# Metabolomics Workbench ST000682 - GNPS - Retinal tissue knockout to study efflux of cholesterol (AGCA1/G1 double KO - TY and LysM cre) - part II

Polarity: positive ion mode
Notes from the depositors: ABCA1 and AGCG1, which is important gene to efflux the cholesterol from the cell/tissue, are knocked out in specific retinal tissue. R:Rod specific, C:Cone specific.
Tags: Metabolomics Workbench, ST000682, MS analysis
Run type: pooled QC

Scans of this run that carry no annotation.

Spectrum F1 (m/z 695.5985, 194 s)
695.6016 ... 3
580.5267 ... 3
545.3812 ... 100
540.4230 ... 8
523.4017 ... 8
471.2575 ... 22
437.1940 ... 4
351.3087 ... 10
271.1182 ... 3
59.0624 ... 3

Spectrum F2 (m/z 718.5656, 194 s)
718.5601 ... 46
695.6088 ... 3
695.4986 ... 4
695.4506 ... 3
695.4199 ... 4
695.3631 ... 29
580.5504 ... 4
580.5309 ... 5
545.3783 ... 100
540.4406 ... 4
540.4187 ... 7
523.4048 ... 7
471.2569 ... 23
437.1957 ... 4
351.3083 ... 20
271.1161 ... 3

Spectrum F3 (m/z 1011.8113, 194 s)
1011.8182 ... 20
951.6788 ... 3
718.5674 ... 81
718.5023 ... 5
718.4662 ... 4
718.3619 ... 3
695.5966 ... 4
695.5675 ... 4
695.4849 ... 7
695.4422 ... 4
695.3665 ... 44
667.5123 ... 16
580.5388 ... 11
545.3805 ... 100
540.4283 ... 10
523.4065 ... 11
471.2590 ... 27
437.1983 ... 4
351.3075 ... 19

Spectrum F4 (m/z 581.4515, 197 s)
581.4498 ... 100
564.4025 ... 1
525.1725 ... 1
521.3671 ... 1
521.2621 ... 1
521.1577 ... 1
471.1649 ... 1
303.1456 ... 13
302.1443 ... 17
301.1404 ... 13
220.1764 ... 3
219.1722 ... 4
59.0628 ... 15

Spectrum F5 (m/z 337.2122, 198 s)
337.2131 ... 9
334.3159 ... 5
317.2860 ... 4
284.2945 ... 30
149.0230 ... 31
59.0628 ... 100

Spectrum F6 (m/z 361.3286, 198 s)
337.3500 ... 3
337.2717 ... 11
337.2239 ... 14
337.2047 ... 17
337.1686 ... 7
337.1265 ... 6
334.3056 ... 11
334.2757 ... 9
317.3044 ... 10
317.2885 ... 14
312.3000 ... 9
299.2652 ... 3
284.2952 ... 100
279.0970 ... 11
219.0583 ... 4
181.1236 ... 3
164.0799 ... 15
163.0756 ... 10
149.0229 ... 69
59.0632 ... 3

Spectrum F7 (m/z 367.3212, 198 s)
367.3224 ... 7
361.3144 ... 8
361.2953 ... 7
361.2235 ... 4
344.1465 ... 3
337.3028 ... 5
337.2595 ... 5
337.2173 ... 14
337.1965 ... 5
337.1405 ... 6
334.3226 ... 9
334.3019 ... 5
334.2701 ... 5
334.1965 ... 4
322.3074 ... 3
317.2920 ... 6
317.2729 ... 5
302.1423 ... 5
284.2962 ... 50
279.1700 ... 6
205.0853 ... 4
164.0775 ... 5
163.0795 ... 5
149.0252 ... 27
89.1157 ... 34
88.1122 ... 100

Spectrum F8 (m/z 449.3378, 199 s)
449.3354 ... 33
444.3787 ... 5
444.2626 ... 4
415.2776 ... 5
413.2661 ... 51
301.1427 ... 3
59.0629 ... 100

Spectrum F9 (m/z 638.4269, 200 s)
638.4299 ... 6
597.4012 ... 37
597.3185 ... 4
582.2808 ... 12
580.3681 ... 5
479.3951 ... 12
479.3191 ... 3
449.3389 ... 32
444.3834 ... 3
421.2660 ... 5
415.2693 ... 3
413.2666 ... 35
354.1910 ... 5
219.1742 ... 100
203.1395 ... 4
59.0625 ... 4

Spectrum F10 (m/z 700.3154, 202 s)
691.4200 ... 7
677.2942 ... 5
659.2866 ... 100
413.2647 ... 25
301.1408 ... 12

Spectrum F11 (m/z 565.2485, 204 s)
565.2485 ... 58
509.1912 ... 30
492.4034 ... 17
492.3699 ... 8
492.3339 ... 8
492.3056 ... 10
478.3857 ... 100
475.2956 ... 13
475.2762 ... 9
464.3757 ... 17
453.1204 ... 6
419.2321 ... 17
391.3030 ... 17
391.2828 ... 35
363.1738 ... 14
335.1674 ... 4
307.1101 ... 12
279.1656 ... 13
279.1531 ... 5
279.1062 ... 9
251.0405 ... 8
223.0542 ... 7
215.1385 ... 4
209.0778 ... 5
167.0356 ... 5
159.0801 ... 4
149.0231 ... 41
59.0630 ... 4

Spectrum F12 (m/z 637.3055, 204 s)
581.2938 ... 9
581.2554 ... 45
565.4193 ... 7
565.3781 ... 12
565.2449 ... 87
525.2263 ... 8
525.1851 ... 15
509.1861 ... 37
492.3982 ... 25
492.3517 ... 18
478.3911 ... 100
478.3410 ... 9
475.2965 ... 23
464.3875 ... 8
464.3620 ... 5
453.1183 ... 10
419.2186 ... 8
393.0862 ... 15
391.2874 ... 62
363.1771 ... 14
353.1889 ... 32
279.1653 ... 8
279.1136 ... 19
241.0620 ... 11
223.0510 ... 22
215.1422 ... 11
165.0304 ... 13
149.0199 ... 13

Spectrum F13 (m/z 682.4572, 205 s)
682.4592 ... 11
659.2971 ... 54
654.3387 ... 16
637.3152 ... 100
581.2709 ... 8

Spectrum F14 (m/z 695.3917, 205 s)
682.4608 ... 12
659.3006 ... 53
654.3387 ... 16
637.3149 ... 100
581.2717 ... 6
580.5294 ... 3
59.0626 ... 15

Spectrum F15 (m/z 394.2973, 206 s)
394.2950 ... 14
377.3251 ... 4
369.3839 ... 11
324.3232 ... 6
301.1389 ... 100
284.2947 ... 7
195.1207 ... 4
151.0299 ... 6
150.0246 ... 4
149.0247 ... 7

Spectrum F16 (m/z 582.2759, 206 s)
582.2823 ... 19
565.2432 ... 96
509.1845 ... 32
453.1210 ... 4
429.3608 ... 4
429.3159 ... 3
429.2368 ... 26
403.3405 ... 50
394.3362 ... 4
394.2989 ... 10
385.3324 ... 100
369.3792 ... 9
325.0383 ... 3
324.3239 ... 8
301.1398 ... 53
297.1263 ... 4
279.1059 ... 8
223.0517 ... 10
215.1440 ... 5
159.0788 ... 3

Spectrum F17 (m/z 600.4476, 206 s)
600.4545 ... 31
582.2771 ... 14
565.2477 ... 100
509.1849 ... 30
453.3496 ... 5
453.1232 ... 12
429.3072 ... 3
429.2429 ... 18
415.2482 ... 6
403.3528 ... 10
403.3346 ... 17
394.3030 ... 6
385.3315 ... 52
369.3842 ... 7
324.3274 ... 4
301.1413 ... 21
284.2940 ... 3
279.1159 ... 9
223.0505 ... 12
215.1432 ... 4
177.0909 ... 9

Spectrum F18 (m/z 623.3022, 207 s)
623.2934 ... 50
600.4495 ... 61
600.3148 ... 6
582.4919 ... 4
582.4534 ... 3
582.2679 ... 22
565.2464 ... 100
509.1835 ... 36
453.3508 ... 3
453.1250 ... 10
429.3133 ... 4
429.2343 ... 19
425.3411 ... 3
415.2564 ... 7
403.3411 ... 23
397.0625 ... 3
394.2921 ... 8
385.3304 ... 54
369.3828 ... 6
327.1844 ... 8
301.1439 ... 21
279.1158 ... 9
223.0513 ... 12
215.1394 ... 6
177.0891 ... 14
59.0620 ... 25

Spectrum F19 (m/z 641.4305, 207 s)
641.4242 ... 32
623.5446 ... 9
623.4712 ... 6
623.4310 ... 10
623.3607 ... 7
623.3060 ... 100
600.4420 ... 59
582.4855 ... 6
582.2697 ... 18
582.2478 ... 4
565.2465 ... 84
509.1857 ... 40
453.3506 ... 6
453.1208 ... 13
429.3730 ... 6
429.3175 ... 6
429.2424 ... 12
403.3422 ... 23
394.3001 ... 8
385.3319 ... 51
324.3251 ... 6
301.1408 ... 25
279.1134 ... 11
219.1731 ... 50
215.1411 ... 4
177.1192 ... 4
177.0881 ... 7
59.0641 ... 5

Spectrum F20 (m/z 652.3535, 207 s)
652.3455 ... 64
641.5577 ... 8
641.4442 ... 15
641.4133 ... 34
635.3986 ... 8
623.4247 ... 10
623.3954 ... 7
623.3068 ... 65
623.2779 ... 9
600.4637 ... 37
600.4400 ... 35
582.2747 ... 15
582.2523 ... 11
565.2472 ... 100
509.1813 ... 9
509.1685 ... 12
453.3481 ... 7
453.1169 ... 11
429.2399 ... 20
420.3621 ... 8
415.2532 ... 8
403.3484 ... 27
385.3425 ... 11
385.3222 ... 37
301.1411 ... 27
279.1101 ... 11
219.1727 ... 82
88.1126 ... 22

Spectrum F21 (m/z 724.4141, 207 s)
652.4953 ... 10
652.3925 ... 16
652.3469 ... 65
652.2855 ... 23
641.5536 ... 13
641.4810 ... 12
641.4508 ... 10
641.4214 ... 42
641.3021 ... 10
623.4126 ... 22
623.3000 ... 77
600.4733 ... 14
600.4491 ... 40
582.2791 ... 21
565.2415 ... 100
509.2003 ... 15
509.1738 ... 16
453.1252 ... 11
429.2286 ... 28
425.3292 ... 13
415.2517 ... 11
394.3188 ... 9
385.3423 ... 22
385.3221 ... 20
301.1436 ... 26
279.1087 ... 9
219.1707 ... 73
88.1139 ... 26

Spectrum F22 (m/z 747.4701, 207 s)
730.4373 ... 13
724.5670 ... 6
724.5356 ... 7
724.4382 ... 100
674.3782 ... 11
652.5474 ... 6
652.3492 ... 26
652.2933 ... 9
641.4377 ... 15
623.3321 ... 8
623.2943 ... 32
618.3159 ... 52
600.4460 ... 29
582.3674 ... 6
582.2770 ... 8
565.2523 ... 45
562.2671 ... 13
562.2404 ... 6
509.1906 ... 9
506.1859 ... 7
438.2031 ... 14
429.2335 ... 7
403.3358 ... 7
385.3275 ... 15
301.1372 ... 6
276.0964 ... 7
219.1727 ... 20
177.0880 ... 6

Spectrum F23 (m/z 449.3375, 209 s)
449.3381 ... 30
425.3271 ... 9
416.3790 ... 3
413.2662 ... 74
371.3196 ... 4
301.1437 ... 4
59.0627 ... 100

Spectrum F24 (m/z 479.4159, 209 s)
449.3395 ... 69
425.3298 ... 12
416.3862 ... 3
413.2675 ... 100
301.1466 ... 7
89.1166 ... 11
88.1128 ... 51

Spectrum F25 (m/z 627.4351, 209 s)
627.4427 ... 7
479.3933 ... 31
479.3329 ... 5
479.2411 ... 3
449.3351 ... 55
425.3972 ... 3
425.3268 ... 18
416.3820 ... 7
413.2665 ... 100
399.3528 ... 4
371.3107 ... 4
301.1350 ... 4
59.0612 ... 6

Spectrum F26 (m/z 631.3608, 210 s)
631.3660 ... 9
627.5199 ... 9
627.4733 ... 7
627.4387 ... 19
627.4039 ... 7
627.3674 ... 5
479.4537 ... 4
479.4287 ... 4
479.3836 ... 22
479.3345 ... 6
479.2526 ... 6
449.3369 ... 58
425.3596 ... 4
425.3274 ... 7
416.3905 ... 4
416.3675 ... 4
413.2935 ... 8
413.2664 ... 100
371.3093 ... 5
301.1387 ... 11
219.1796 ... 11

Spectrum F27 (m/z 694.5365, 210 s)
694.5316 ... 17
631.4805 ... 3
631.4305 ... 4
631.3763 ... 14
627.5634 ... 3
627.4952 ... 3
627.4335 ... 18
627.4174 ... 3
627.3917 ... 6
627.1664 ... 4
579.5340 ... 38
479.3884 ... 19
479.3629 ... 11
449.3399 ... 62
425.3720 ... 4
425.3396 ... 11
425.3195 ... 5
413.2663 ... 100
399.3415 ... 7
304.1602 ... 5
301.1342 ... 7
219.1742 ... 18

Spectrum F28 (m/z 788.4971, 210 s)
788.5031 ... 47
694.6321 ... 4
694.5681 ... 8
694.5287 ... 13
694.4684 ... 4
694.4257 ... 5
631.4471 ... 6
631.4045 ... 4
631.3766 ... 7
631.3594 ... 7
627.5605 ... 18
627.4457 ... 15
627.3828 ... 11
627.3246 ... 11
579.5353 ... 79
479.4116 ... 10
479.3867 ... 25
479.3438 ... 5
479.2499 ... 8
449.3445 ... 69
425.3292 ... 10
425.2270 ... 4
416.3567 ... 8
413.2675 ... 100
371.3301 ... 4
301.1454 ... 8
219.1724 ... 22
59.0644 ... 7

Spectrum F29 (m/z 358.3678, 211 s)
358.3629 ... 100
341.3451 ... 6
341.3164 ... 5
341.1059 ... 5
341.0881 ... 14
340.3653 ... 5
323.3291 ... 3
309.2803 ... 6
292.9796 ... 5
274.9693 ... 5
256.9619 ... 4
235.1701 ... 66
179.1078 ... 11
163.1119 ... 2
57.0742 ... 3

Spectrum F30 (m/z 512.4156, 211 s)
512.4137 ... 51
495.3841 ... 3
480.4241 ... 52
480.3699 ... 8
480.3342 ... 5
480.2711 ... 7
480.2504 ... 12
463.3916 ... 31
462.2650 ... 3
462.2380 ... 4
445.3912 ... 7
358.3687 ... 100
341.1075 ... 6
341.0926 ... 11
340.3586 ... 7
327.2021 ... 20
292.9833 ... 5
274.9827 ... 3
239.1496 ... 5
235.1662 ... 12
218.1025 ... 3
167.9928 ... 8
133.0840 ... 12
